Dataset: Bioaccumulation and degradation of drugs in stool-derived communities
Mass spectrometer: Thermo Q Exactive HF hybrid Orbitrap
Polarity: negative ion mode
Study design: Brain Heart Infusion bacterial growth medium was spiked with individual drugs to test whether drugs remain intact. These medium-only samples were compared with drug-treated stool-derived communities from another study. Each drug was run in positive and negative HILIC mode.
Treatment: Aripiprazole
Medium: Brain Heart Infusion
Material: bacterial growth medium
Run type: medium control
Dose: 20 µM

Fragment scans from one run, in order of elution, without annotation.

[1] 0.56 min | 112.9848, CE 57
68.995: 100

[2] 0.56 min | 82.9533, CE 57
66.958: 13
82.953: 100

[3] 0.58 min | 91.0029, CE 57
76.715: 93
82.812: 95
86.143: 100

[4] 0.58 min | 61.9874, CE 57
50.800: 1
51.742: 2
61.987: 100

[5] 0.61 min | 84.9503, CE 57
58.042: 1
68.955: 11
84.950: 100

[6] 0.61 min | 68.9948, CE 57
51.679: 3
68.995: 100

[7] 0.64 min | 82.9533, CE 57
60.916: 1
66.958: 11
82.953: 100

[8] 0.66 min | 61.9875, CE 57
61.987: 100

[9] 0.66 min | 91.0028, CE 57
51.208: 98
53.090: 80
62.512: 87
79.231: 100
84.010: 99

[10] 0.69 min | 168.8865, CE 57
61.987: 20
122.893: 100

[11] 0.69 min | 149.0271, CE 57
57.693: 90
72.224: 81
88.258: 100
93.243: 89
143.293: 94

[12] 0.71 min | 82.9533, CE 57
66.958: 12
76.078: 1
82.953: 100

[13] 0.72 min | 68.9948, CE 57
62.011: 2
68.995: 100

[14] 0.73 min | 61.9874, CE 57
61.987: 100

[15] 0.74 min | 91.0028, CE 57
52.088: 88
60.958: 99
61.017: 98
65.255: 100
69.566: 86

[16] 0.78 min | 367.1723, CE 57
72.939: 27
127.070: 28
134.029: 30
183.081: 100

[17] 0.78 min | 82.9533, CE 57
66.958: 12
82.953: 100

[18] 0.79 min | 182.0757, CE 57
108.044: 25
109.015: 8
138.055: 35
138.085: 84
182.076: 100

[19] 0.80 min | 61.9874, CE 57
61.987: 100

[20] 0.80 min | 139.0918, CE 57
66.723: 14
104.670: 16
111.008: 18
139.092: 100

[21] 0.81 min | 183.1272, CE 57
139.092: 100

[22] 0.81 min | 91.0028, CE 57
57.483: 100
85.550: 91

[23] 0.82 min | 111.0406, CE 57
58.812: 76
62.121: 76
75.609: 77
104.941: 100

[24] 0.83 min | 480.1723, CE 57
183.082: 100
224.024: 59
265.933: 58
320.729: 64

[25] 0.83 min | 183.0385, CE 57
139.092: 100

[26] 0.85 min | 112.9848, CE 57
68.995: 100

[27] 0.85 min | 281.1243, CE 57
56.468: 87
74.994: 91
86.043: 87
147.355: 96
187.658: 90
242.684: 100
264.597: 87

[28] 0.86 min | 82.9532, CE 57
50.963: 1
66.958: 12
82.953: 100

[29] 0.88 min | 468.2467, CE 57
51.839: 82
54.399: 73
61.495: 88
74.343: 80
77.307: 100
160.601: 86
241.119: 97
252.530: 86
290.242: 92
391.872: 84

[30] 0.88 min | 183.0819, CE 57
139.060: 5
139.092: 94
183.082: 100

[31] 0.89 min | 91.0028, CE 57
52.076: 90
53.351: 81
58.185: 81
72.735: 100
85.397: 91

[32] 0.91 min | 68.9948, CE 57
57.110: 4
64.305: 4
68.995: 100

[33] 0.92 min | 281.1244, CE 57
61.987: 100
100.011: 39
144.109: 47
265.194: 43

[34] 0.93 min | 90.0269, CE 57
50.594: 4
51.208: 4
52.878: 4
90.027: 100

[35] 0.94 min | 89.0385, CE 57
71.013: 100
84.006: 49
87.008: 82

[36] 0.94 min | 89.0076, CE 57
56.844: 37
60.657: 36
68.305: 43
71.013: 100

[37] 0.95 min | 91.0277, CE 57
53.369: 5
81.918: 6
91.028: 100

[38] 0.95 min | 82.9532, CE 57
50.963: 1
66.958: 12
82.953: 100

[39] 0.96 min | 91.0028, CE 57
61.349: 88
67.032: 92
68.047: 100

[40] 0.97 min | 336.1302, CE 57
73.029: 30
91.899: 17
117.018: 100
154.826: 20
